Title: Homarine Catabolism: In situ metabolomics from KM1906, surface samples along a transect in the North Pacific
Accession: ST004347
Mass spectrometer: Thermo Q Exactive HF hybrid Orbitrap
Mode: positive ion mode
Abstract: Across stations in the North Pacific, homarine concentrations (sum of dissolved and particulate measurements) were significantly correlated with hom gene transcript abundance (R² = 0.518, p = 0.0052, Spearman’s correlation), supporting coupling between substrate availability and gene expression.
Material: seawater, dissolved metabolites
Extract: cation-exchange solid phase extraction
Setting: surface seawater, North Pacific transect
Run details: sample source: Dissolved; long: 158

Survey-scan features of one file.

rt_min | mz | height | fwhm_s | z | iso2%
0.36 | 154.086 | 1.9e4 | 47 | - | -
0.36 | 268.155 | 1.7e4 | 6 | - | -
0.37 | 338.056 | 2.3e4 | 81 | - | -
0.37 | 138.092 | 1.8e4 | 13 | - | -
0.37 | 129.139 | 1.6e4 | 18 | - | -
0.37 | 166.050 | 1.6e4 | 14 | - | -
0.39 | 497.970 | 1.8e4 | 10 | - | -
0.39 | 141.983 | 1.7e4 | 25 | - | -
0.39 | 493.328 | 1.6e4 | 19 | - | -
0.39 | 318.301 | 1.6e4 | 79 | - | -
0.39 | 226.211 | 1.5e4 | 24 | - | -
0.39 | 234.134 | 1.5e4 | 10 | - | -
0.41 | 123.081 | 1.7e4 | 18 | - | -
0.42 | 211.170 | 1.4e4 | 5 | - | -
0.42 | 60.058 | 1.4e4 | 10 | - | -
0.44 | 288.113 | 4.1e4 | 69 | - | -
0.44 | 255.075 | 2.4e4 | 38 | - | -
0.44 | 228.123 | 1.4e4 | 15 | - | -
0.46 | 145.097 | 1.6e4 | 12 | - | -
0.47 | 436.343 | 5.2e4 | 91 | 1 | -
0.47 | 148.112 | 5.0e4 | 10 | - | -
0.47 | 134.097 | 3.7e4 | 9 | - | -
0.47 | 150.128 | 3.2e4 | 8 | - | -
0.47 | 138.066 | 2.3e4 | 21 | - | -
0.47 | 164.107 | 2.0e4 | 16 | - | -
0.47 | 537.167 | 1.8e4 | 68 | - | -
0.47 | 136.062 | 1.7e4 | 43 | - | -
0.47 | 552.872 | 1.6e4 | 17 | - | -
0.47 | 456.883 | 1.5e4 | 9 | - | -
0.47 | 140.082 | 1.4e4 | 10 | - | -
0.49 | 69.045 | 5.2e4 | 10 | - | -
0.49 | 179.064 | 4.8e4 | 9 | - | -
0.49 | 96.056 | 4.5e4 | 10 | - | -
0.49 | 120.056 | 4.1e4 | 16 | - | -
0.49 | 77.039 | 3.8e4 | 9 | - | -
0.49 | 107.061 | 3.7e4 | 12 | - | -
0.49 | 144.081 | 3.5e4 | 21 | - | -
0.49 | 244.264 | 3.1e4 | 19 | - | -
0.49 | 137.057 | 3.0e4 | 9 | - | -
0.49 | 287.179 | 2.9e4 | 8 | - | -
0.49 | 84.056 | 2.8e4 | 16 | - | -
0.49 | 106.066 | 2.6e4 | 19 | - | -
0.49 | 125.082 | 2.5e4 | 43 | - | -
0.49 | 170.154 | 2.2e4 | 53 | - | -
0.49 | 182.027 | 1.9e4 | 30 | - | -
0.49 | 152.128 | 1.9e4 | 61 | - | -
0.49 | 113.046 | 1.8e4 | 24 | - | -
0.49 | 171.102 | 1.7e4 | 47 | - | -
0.49 | 105.070 | 1.7e4 | 22 | - | -
0.49 | 108.045 | 1.7e4 | 33 | - | -
0.49 | 126.066 | 1.5e4 | 8 | - | -
0.49 | 115.087 | 1.5e4 | 17 | - | -
0.49 | 121.051 | 1.4e4 | 9 | - | -
0.49 | 323.270 | 1.4e4 | 22 | - | -
0.50 | 101.080 | 2.6e4 | 20 | - | -
0.50 | 227.384 | 2.3e4 | 7 | - | -
0.50 | 82.066 | 1.7e4 | 37 | - | -
0.50 | 246.243 | 1.7e4 | 27 | - | -
0.50 | 129.091 | 1.6e4 | 20 | - | -
0.50 | 306.181 | 1.6e4 | 11 | - | -
0.50 | 72.045 | 1.6e4 | 32 | - | -
0.50 | 438.380 | 1.6e4 | 26 | - | -
0.50 | 158.094 | 1.6e4 | 7 | - | -
0.50 | 81.054 | 1.5e4 | 11 | - | -
0.52 | 158.097 | 3.0e4 | 21 | - | -
0.52 | 191.128 | 2.3e4 | 26 | - | -
0.52 | 334.311 | 1.6e4 | 6 | - | -
0.52 | 325.081 | 1.6e4 | 18 | - | -
0.52 | 124.040 | 1.6e4 | 13 | - | -
0.52 | 249.185 | 1.6e4 | 28 | - | -
0.52 | 114.067 | 1.4e4 | 19 | - | -
0.53 | 84.058 | 2.7e4 | 47 | - | -
0.53 | 208.935 | 2.1e4 | 28 | - | -
0.53 | 133.064 | 1.7e4 | 26 | - | -
0.53 | 227.201 | 1.6e4 | 8 | - | -
0.53 | 138.092 | 1.5e4 | 27 | - | -
0.53 | 198.149 | 1.5e4 | 11 | - | -
0.53 | 117.139 | 1.4e4 | 48 | - | -
0.55 | 536.166 | 2.7e4 | 59 | - | -
0.55 | 150.092 | 2.5e4 | 41 | - | -
0.55 | 185.154 | 1.7e4 | 39 | - | -
0.56 | 256.059 | 2.3e4 | 76 | - | -
0.56 | 126.075 | 2.2e4 | 67 | - | -
0.56 | 218.212 | 2.1e4 | 41 | - | -
0.56 | 104.037 | 1.9e4 | 19 | - | -
0.56 | 208.181 | 1.5e4 | 10 | - | -
0.58 | 198.128 | 2.5e4 | 85 | - | -
0.58 | 230.065 | 1.6e4 | 19 | - | -
0.60 | 141.114 | 6.6e4 | 7 | - | -
0.60 | 117.103 | 3.6e4 | 44 | - | -
0.60 | 119.086 | 1.8e4 | 14 | - | -
0.60 | 105.034 | 1.6e4 | 26 | - | -
0.60 | 533.281 | 1.4e4 | 9 | - | -
0.61 | 186.186 | 2.9e4 | 24 | - | -
0.61 | 166.975 | 2.1e4 | 71 | - | -
0.61 | 165.139 | 1.8e4 | 35 | - | -
0.61 | 425.267 | 1.8e4 | 13 | - | -
0.61 | 142.996 | 1.5e4 | 15 | - | -
0.61 | 288.253 | 1.5e4 | 9 | - | -
0.61 | 262.238 | 1.4e4 | 41 | - | -
0.61 | 497.970 | 1.4e4 | 27 | - | -
0.63 | 428.276 | 2.1e4 | 43 | - | -
0.63 | 70.041 | 1.6e4 | 10 | - | -
0.63 | 157.123 | 1.6e4 | 8 | - | -
0.64 | 358.202 | 5.7e4 | 86 | 1 | -
0.64 | 116.053 | 2.4e4 | 79 | - | -
0.64 | 314.148 | 2.2e4 | 26 | - | -
0.64 | 447.348 | 1.5e4 | 7 | - | -
0.66 | 384.146 | 2.2e4 | 17 | - | -
0.66 | 184.038 | 2.1e4 | 69 | - | -
0.66 | 709.516 | 2.0e4 | 56 | - | -
0.66 | 304.249 | 1.8e4 | 41 | - | -
0.66 | 420.333 | 1.6e4 | 10 | - | -
0.66 | 212.165 | 1.5e4 | 10 | - | -
0.67 | 339.088 | 3.5e4 | 7 | - | -
0.67 | 185.117 | 1.7e4 | 32 | - | -
0.67 | 193.095 | 1.5e4 | 38 | - | -
0.67 | 220.170 | 1.5e4 | 17 | - | -
0.67 | 209.154 | 1.4e4 | 8 | - | -
0.67 | 264.160 | 1.4e4 | 23 | - | -
0.67 | 100.040 | 1.4e4 | 17 | - | -
0.71 | 153.091 | 2.5e4 | 39 | - | -
0.71 | 227.379 | 1.9e4 | 14 | - | -
0.71 | 234.134 | 1.5e4 | 14 | - | -
0.71 | 209.013 | 1.4e4 | 22 | - | -
0.71 | 130.123 | 1.4e4 | 14 | - | -
0.72 | 225.135 | 2.0e4 | 79 | - | -
0.75 | 358.234 | 2.5e4 | 37 | - | -
0.75 | 239.128 | 2.0e4 | 30 | - | -
0.75 | 275.278 | 1.5e4 | 26 | - | -
0.79 | 399.892 | 1.8e4 | 81 | - | -
0.79 | 394.353 | 1.7e4 | 11 | - | -
0.80 | 141.113 | 6.6e4 | 5 | - | -
0.85 | 141.984 | 1.8e4 | 34 | - | -
0.85 | 334.311 | 1.6e4 | 14 | - | -
0.85 | 227.374 | 1.6e4 | 9 | - | -
0.88 | 360.181 | 1.8e4 | 30 | - | -
0.88 | 142.086 | 1.6e4 | 48 | - | -
0.89 | 474.894 | 2.9e4 | 58 | - | -
0.91 | 212.033 | 3.2e4 | 38 | - | -
0.91 | 193.095 | 1.8e4 | 30 | - | -
0.91 | 188.027 | 1.5e4 | 19 | - | -
0.91 | 330.264 | 1.4e4 | 35 | - | -
0.92 | 241.060 | 6.7e4 | 76 | - | -
0.92 | 172.097 | 1.9e4 | 12 | - | -
0.92 | 239.128 | 1.4e4 | 11 | - | -
0.94 | 180.102 | 1.6e4 | 47 | - | -
0.94 | 181.015 | 1.5e4 | 38 | - | -
0.94 | 482.405 | 1.4e4 | 4 | - | -
0.96 | 318.028 | 3.2e4 | 70 | - | -
0.96 | 262.144 | 1.9e4 | 67 | - | -
0.96 | 166.050 | 1.6e4 | 26 | - | -
0.97 | 366.373 | 1.5e4 | 19 | - | -
0.99 | 256.264 | 3.3e4 | 54 | - | -
0.99 | 438.379 | 1.8e4 | 27 | - | -
0.99 | 371.327 | 1.5e4 | 33 | - | -
1.02 | 227.366 | 1.9e4 | 9 | - | -
1.02 | 526.432 | 1.5e4 | 21 | - | -
1.04 | 332.186 | 2.4e4 | 42 | - | -
1.04 | 322.910 | 1.9e4 | 57 | - | -
1.04 | 170.118 | 1.5e4 | 24 | - | -
1.05 | 355.369 | 2.2e4 | 55 | - | -
1.05 | 422.870 | 1.5e4 | 34 | - | -
1.07 | 384.359 | 3.7e4 | 7 | - | -
1.07 | 256.166 | 2.0e4 | 82 | - | -
1.07 | 183.030 | 1.8e4 | 58 | - | -
1.08 | 383.115 | 1.6e4 | 32 | - | -
1.10 | 246.243 | 1.6e4 | 20 | - | -
1.10 | 129.091 | 1.5e4 | 29 | - | -
1.10 | 278.212 | 1.4e4 | 8 | - | -
1.11 | 178.036 | 1.5e4 | 14 | - | -
1.13 | 437.346 | 1.5e4 | 23 | - | -
1.15 | 104.037 | 1.9e4 | 25 | - | -
1.15 | 226.211 | 1.5e4 | 38 | - | -
1.16 | 334.945 | 1.6e4 | 27 | - | -
1.16 | 425.267 | 1.6e4 | 38 | - | -
1.18 | 401.888 | 1.9e4 | 26 | - | -
1.18 | 174.113 | 1.8e4 | 40 | - | -
1.18 | 138.092 | 1.5e4 | 13 | - | -
1.18 | 111.117 | 1.4e4 | 12 | - | -
1.19 | 216.160 | 1.5e4 | 40 | - | -
1.22 | 181.015 | 1.4e4 | 17 | - | -
1.24 | 343.155 | 1.8e4 | 15 | - | -
1.24 | 136.062 | 1.5e4 | 8 | - | -
1.24 | 397.166 | 1.4e4 | 19 | - | -
1.25 | 96.045 | 6.6e4 | 19 | - | -
1.25 | 120.056 | 5.8e4 | 11 | - | -
1.25 | 96.056 | 5.7e4 | 7 | - | -
1.25 | 111.056 | 4.4e4 | 20 | - | -
1.25 | 85.052 | 4.4e4 | 8 | - | -
1.25 | 107.061 | 4.3e4 | 13 | - | -
1.25 | 69.045 | 3.6e4 | 17 | - | -
1.25 | 137.057 | 3.3e4 | 7 | - | -
1.25 | 123.056 | 3.2e4 | 14 | - | -
1.25 | 111.067 | 3.2e4 | 17 | - | -
1.25 | 120.081 | 2.5e4 | 16 | - | -
1.25 | 97.051 | 2.2e4 | 12 | - | -
1.25 | 325.081 | 1.9e4 | 20 | - | -
1.25 | 135.067 | 1.7e4 | 8 | - | -
1.27 | 110.072 | 3.3e4 | 20 | - | -
1.27 | 70.041 | 2.4e4 | 14 | - | -
1.27 | 73.040 | 1.9e4 | 41 | - | -
1.27 | 227.361 | 1.8e4 | 15 | - | -
1.27 | 416.374 | 1.8e4 | 81 | - | -
1.29 | 113.071 | 2.2e4 | 13 | - | -
1.29 | 208.181 | 1.9e4 | 35 | - | -
1.29 | 306.182 | 1.5e4 | 17 | - | -
1.29 | 251.985 | 1.5e4 | 39 | - | -
1.29 | 142.996 | 1.5e4 | 8 | - | -
1.30 | 84.058 | 2.9e4 | 50 | - | -
1.30 | 275.278 | 1.8e4 | 15 | - | -
1.32 | 315.301 | 3.6e4 | 92 | - | -
1.32 | 399.109 | 2.6e4 | 57 | - | -
1.32 | 353.937 | 2.1e4 | 38 | - | -
1.32 | 262.238 | 1.8e4 | 14 | - | -
1.32 | 165.139 | 1.7e4 | 34 | - | -
1.32 | 160.153 | 1.5e4 | 21 | - | -
1.33 | 140.144 | 3.4e4 | 35 | - | -
1.33 | 478.866 | 2.1e4 | 39 | - | -
1.33 | 154.087 | 1.5e4 | 23 | - | -
1.33 | 399.395 | 1.5e4 | 9 | - | -
1.33 | 142.086 | 1.5e4 | 21 | - | -
1.33 | 239.150 | 1.4e4 | 17 | - | -
1.35 | 235.081 | 2.8e4 | 25 | - | -
1.35 | 312.041 | 2.1e4 | 39 | - | -
1.35 | 330.264 | 1.6e4 | 6 | - | -
1.35 | 217.159 | 1.4e4 | 17 | - | -
1.36 | 191.111 | 2.1e4 | 59 | - | -
1.36 | 126.066 | 1.9e4 | 46 | - | -
1.36 | 227.356 | 1.8e4 | 14 | - | -
1.36 | 182.027 | 1.8e4 | 9 | - | -
1.36 | 100.040 | 1.4e4 | 31 | - | -
1.38 | 278.904 | 2.0e4 | 35 | - | -
1.38 | 117.066 | 1.9e4 | 56 | - | -
1.38 | 234.134 | 1.6e4 | 24 | - | -
1.39 | 288.290 | 3.1e4 | 97 | - | -
1.39 | 234.186 | 2.7e4 | 65 | - | -
1.39 | 104.108 | 1.7e4 | 56 | - | -
1.39 | 65.027 | 1.7e4 | 20 | - | -
1.39 | 391.961 | 1.7e4 | 9 | - | -
1.39 | 371.327 | 1.5e4 | 23 | - | -
1.39 | 663.455 | 1.5e4 | 7 | - | -
1.41 | 243.055 | 2.7e4 | 82 | - | -
1.41 | 776.235 | 1.8e4 | 4 | - | -
1.41 | 188.128 | 1.7e4 | 15 | - | -
1.41 | 497.970 | 1.5e4 | 7 | - | -
1.42 | 335.011 | 5.8e4 | 7 | - | -
1.42 | 554.177 | 4.5e4 | 7 | 1 | 37
1.42 | 702.215 | 2.8e4 | 5 | 1 | -
1.42 | 463.131 | 1.9e4 | 5 | - | -
1.42 | 438.380 | 1.9e4 | 13 | - | -
1.42 | 170.118 | 1.6e4 | 10 | - | -
1.42 | 133.064 | 1.4e4 | 30 | - | -
1.44 | 628.195 | 4.1e4 | 7 | 1 | -
1.44 | 472.437 | 2.0e4 | 6 | - | -
1.44 | 444.406 | 1.8e4 | 6 | - | -
1.44 | 316.285 | 1.6e4 | 74 | - | -
1.46 | 480.158 | 3.6e4 | 7 | 1 | -
1.46 | 391.073 | 2.5e4 | 7 | - | -
1.46 | 278.212 | 1.6e4 | 12 | - | -
1.46 | 82.066 | 1.5e4 | 32 | - | -
1.47 | 406.139 | 1.7e4 | 4 | - | -
1.49 | 389.112 | 3.3e4 | 9 | - | -
1.49 | 223.064 | 2.8e4 | 9 | - | -
1.49 | 297.083 | 2.3e4 | 7 | - | -
1.49 | 313.176 | 2.3e4 | 59 | - | -
1.49 | 437.346 | 1.9e4 | 11 | - | -
1.49 | 240.232 | 1.6e4 | 11 | - | -
1.49 | 60.058 | 1.5e4 | 17 | - | -
1.50 | 319.139 | 6.2e4 | 8 | - | -
1.50 | 473.265 | 3.1e4 | 9 | - | -
1.50 | 359.205 | 1.6e4 | 17 | - | -
1.52 | 364.197 | 6.3e4 | 9 | - | -
1.54 | 488.301 | 2.2e4 | 8 | - | -
1.54 | 329.005 | 2.2e4 | 6 | - | -
1.54 | 327.009 | 2.0e4 | 8 | - | -
1.54 | 307.097 | 1.6e4 | 5 | - | -
1.55 | 280.176 | 6.7e4 | 11 | - | -
1.55 | 277.129 | 3.8e4 | 9 | - | -
1.55 | 294.155 | 3.5e4 | 9 | - | -
1.55 | 292.176 | 2.5e4 | 9 | - | -
1.57 | 249.185 | 3.6e4 | 16 | - | -
1.57 | 241.068 | 3.4e4 | 5 | - | -
1.57 | 150.027 | 3.0e4 | 31 | - | -
1.57 | 246.149 | 2.8e4 | 9 | - | -
1.57 | 283.133 | 2.5e4 | 7 | - | -
1.57 | 298.238 | 2.4e4 | 9 | - | -
1.57 | 167.143 | 2.3e4 | 8 | - | -
1.57 | 506.040 | 1.6e4 | 8 | - | -
1.57 | 251.223 | 1.5e4 | 51 | - | -
1.58 | 267.196 | 5.3e4 | 7 | - | -
1.58 | 322.186 | 4.8e4 | 9 | - | -
1.58 | 185.154 | 4.6e4 | 14 | - | -
1.58 | 269.147 | 3.3e4 | 8 | - | -
1.58 | 199.049 | 2.0e4 | 23 | - | -
1.60 | 250.165 | 6.4e4 | 11 | - | -
1.60 | 310.222 | 5.0e4 | 12 | - | -
1.60 | 205.144 | 4.7e4 | 12 | - | -
1.60 | 222.170 | 4.2e4 | 11 | - | -
1.60 | 294.191 | 3.8e4 | 16 | - | -
1.60 | 269.175 | 3.6e4 | 13 | - | -
1.60 | 314.233 | 3.2e4 | 16 | - | -
1.60 | 236.165 | 2.8e4 | 16 | - | -
1.62 | 296.207 | 6.3e4 | 11 | - | -
1.62 | 316.189 | 5.8e4 | 13 | - | -
1.62 | 279.180 | 5.0e4 | 8 | - | -
1.62 | 288.181 | 5.0e4 | 14 | - | -
1.62 | 293.196 | 4.8e4 | 11 | - | -
1.62 | 286.201 | 4.4e4 | 16 | - | -
1.62 | 237.185 | 3.8e4 | 14 | - | -
1.62 | 254.139 | 3.7e4 | 8 | - | -
1.62 | 308.207 | 3.2e4 | 16 | - | -
1.62 | 246.134 | 3.2e4 | 13 | - | -
1.62 | 272.222 | 2.9e4 | 13 | - | -
1.62 | 493.328 | 2.1e4 | 20 | - | -
1.62 | 404.207 | 2.0e4 | 7 | - | -
1.62 | 250.129 | 2.0e4 | 7 | - | -
1.63 | 261.121 | 7.2e4 | 25 | - | -
1.63 | 87.045 | 6.5e4 | 18 | - | -
1.63 | 272.143 | 6.2e4 | 8 | - | -
1.63 | 258.207 | 5.5e4 | 15 | - | -
1.63 | 227.128 | 4.8e4 | 20 | - | -
1.63 | 211.170 | 4.5e4 | 13 | - | -
1.63 | 221.154 | 4.4e4 | 14 | - | -
1.63 | 140.011 | 4.3e4 | 11 | - | -
1.63 | 261.110 | 4.2e4 | 8 | - | -
1.63 | 153.128 | 3.6e4 | 24 | - | -
1.63 | 135.117 | 3.4e4 | 30 | - | -
1.63 | 270.207 | 2.3e4 | 7 | - | -
1.65 | 199.133 | 6.3e4 | 12 | - | -
1.65 | 313.996 | 6.1e4 | 14 | - | -
1.65 | 155.047 | 4.2e4 | 7 | - | -
1.65 | 391.961 | 4.1e4 | 16 | - | -
1.65 | 192.123 | 4.1e4 | 6 | - | -
1.65 | 235.169 | 4.0e4 | 17 | - | -
1.65 | 266.160 | 3.4e4 | 10 | - | -
1.65 | 330.228 | 2.4e4 | 7 | - | -
1.65 | 475.298 | 2.3e4 | 89 | - | -
1.65 | 205.123 | 2.3e4 | 8 | - | -
1.65 | 115.112 | 1.9e4 | 5 | - | -
1.66 | 157.123 | 7.2e4 | 10 | - | -
1.66 | 249.170 | 7.1e4 | 6 | - | -
1.66 | 261.144 | 7.1e4 | 16 | - | -
1.66 | 225.149 | 6.5e4 | 15 | - | -
1.66 | 244.155 | 6.2e4 | 9 | - | -
1.66 | 250.051 | 5.6e4 | 8 | - | -
1.66 | 197.154 | 5.3e4 | 16 | - | -
1.66 | 77.039 | 4.9e4 | 18 | - | -
1.66 | 119.086 | 4.7e4 | 29 | - | -
1.66 | 234.170 | 4.0e4 | 12 | - | -
1.66 | 105.045 | 4.0e4 | 98 | - | -
1.66 | 294.228 | 3.8e4 | 10 | - | -
1.66 | 82.053 | 3.8e4 | 444 | - | -
1.66 | 256.191 | 3.7e4 | 14 | - | -
1.66 | 209.117 | 3.5e4 | 10 | - | -
1.66 | 193.002 | 3.5e4 | 18 | - | -
1.66 | 199.054 | 3.3e4 | 21 | - | -
1.68 | 255.102 | 7.2e4 | 6 | - | -
1.68 | 172.170 | 6.8e4 | 11 | - | -
1.68 | 237.091 | 6.5e4 | 7 | - | -
1.68 | 216.123 | 4.8e4 | 12 | - | -
1.68 | 354.099 | 4.3e4 | 23 | - | -
1.68 | 168.110 | 4.3e4 | 6 | - | -
1.68 | 219.048 | 3.4e4 | 15 | - | -
1.68 | 274.165 | 3.3e4 | 12 | - | -
1.68 | 179.143 | 2.8e4 | 9 | - | -
1.68 | 175.097 | 2.3e4 | 6 | - | -
1.69 | 155.070 | 6.3e4 | 8 | - | -
1.69 | 165.091 | 5.5e4 | 22 | - | -
1.69 | 239.164 | 5.3e4 | 16 | - | -
1.69 | 91.042 | 5.2e4 | 21 | - | -
1.69 | 213.113 | 5.0e4 | 9 | - | -
1.69 | 228.160 | 4.8e4 | 14 | - | -
1.69 | 237.149 | 4.8e4 | 17 | - | -
1.69 | 300.160 | 4.3e4 | 11 | - | -
1.69 | 287.179 | 4.0e4 | 13 | - | -
1.69 | 316.212 | 3.7e4 | 12 | - | -
1.69 | 129.091 | 2.9e4 | 10 | - | -
1.69 | 85.065 | 2.8e4 | 8 | - | -
1.69 | 189.149 | 2.7e4 | 11 | - | -
1.69 | 101.108 | 2.6e4 | 23 | - | -
1.69 | 276.182 | 2.3e4 | 10 | - | -
1.71 | 233.079 | 7.4e4 | 7 | - | -
1.71 | 294.952 | 7.3e4 | 65 | - | -
1.71 | 216.095 | 6.7e4 | 19 | - | -
1.71 | 178.123 | 6.2e4 | 10 | - | -
1.71 | 187.097 | 5.5e4 | 8 | - | -
1.71 | 326.254 | 5.2e4 | 9 | - | -
1.71 | 224.149 | 4.8e4 | 14 | - | -
1.71 | 240.181 | 4.6e4 | 9 | - | -
1.71 | 260.186 | 4.5e4 | 16 | - | -
1.71 | 113.060 | 4.5e4 | 21 | - | -
1.71 | 151.097 | 4.4e4 | 10 | - | -
1.71 | 258.170 | 4.3e4 | 19 | - | -
1.71 | 260.222 | 4.2e4 | 8 | - | -
1.71 | 135.081 | 4.1e4 | 20 | - | -
1.71 | 193.123 | 4.0e4 | 12 | - | -
1.71 | 223.169 | 3.6e4 | 16 | - | -
1.71 | 214.144 | 3.6e4 | 9 | - | -
1.71 | 316.249 | 3.5e4 | 13 | - | -
